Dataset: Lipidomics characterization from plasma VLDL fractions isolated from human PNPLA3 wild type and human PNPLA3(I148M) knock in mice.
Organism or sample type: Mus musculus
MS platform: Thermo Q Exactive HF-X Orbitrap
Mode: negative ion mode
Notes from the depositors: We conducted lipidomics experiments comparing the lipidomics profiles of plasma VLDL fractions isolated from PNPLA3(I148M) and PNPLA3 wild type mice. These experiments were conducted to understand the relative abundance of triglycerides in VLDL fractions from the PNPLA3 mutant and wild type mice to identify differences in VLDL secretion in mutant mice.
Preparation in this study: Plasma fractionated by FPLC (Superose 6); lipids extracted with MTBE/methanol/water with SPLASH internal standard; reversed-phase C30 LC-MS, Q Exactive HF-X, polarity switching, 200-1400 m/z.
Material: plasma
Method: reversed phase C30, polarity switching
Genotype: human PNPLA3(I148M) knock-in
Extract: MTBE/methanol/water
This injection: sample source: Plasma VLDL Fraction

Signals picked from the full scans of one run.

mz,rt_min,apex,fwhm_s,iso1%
572.8223,6.80,6.2e4,19,-
610.8430,6.81,1.2e5,25,-
242.1765,6.81,8.4e4,25,-
247.7949,6.81,8.1e4,26,-
571.8934,6.81,6.8e4,19,-
376.0682,6.81,6.7e4,9,-
535.9063,6.81,5.5e4,5,-
540.9240,6.83,1.2e5,33,-
249.2142,6.83,9.2e4,15,-
280.0897,6.83,5.2e4,7,-
346.9974,6.86,8.2e4,36,-
490.8587,6.86,7.0e4,96,-
471.9430,6.86,5.5e4,10,-
894.9461,6.86,5.1e4,6,-
415.9254,6.87,5.3e4,11,-
536.9296,6.89,2.0e5,70,-
458.8950,6.89,1.2e5,69,-
588.8355,6.89,8.7e4,66,-
472.9118,6.89,7.6e4,27,-
727.6495,6.89,6.6e4,9,-
362.8759,6.89,5.0e4,11,-
212.9649,6.90,6.7e4,13,-
212.9107,6.90,6.4e4,11,-
347.8759,6.92,8.5e4,20,-
262.9897,6.92,7.9e4,26,-
245.9891,6.92,7.1e4,9,-
534.8670,6.92,7.0e4,5,-
508.8933,6.93,8.1e4,70,-
550.8804,6.95,2.0e5,85,-
542.8536,6.95,8.6e4,100,-
600.9192,6.95,6.5e4,9,-
573.8914,6.96,8.0e4,95,-
253.1450,6.96,5.7e4,14,-
249.2194,6.98,6.7e4,34,-
554.8742,6.99,1.8e5,82,-
568.8930,6.99,1.7e5,81,-
688.7871,6.99,1.0e5,72,-
237.0757,6.99,6.2e4,4,-
505.9034,6.99,5.1e4,11,-
248.9369,7.01,1.7e5,22,-
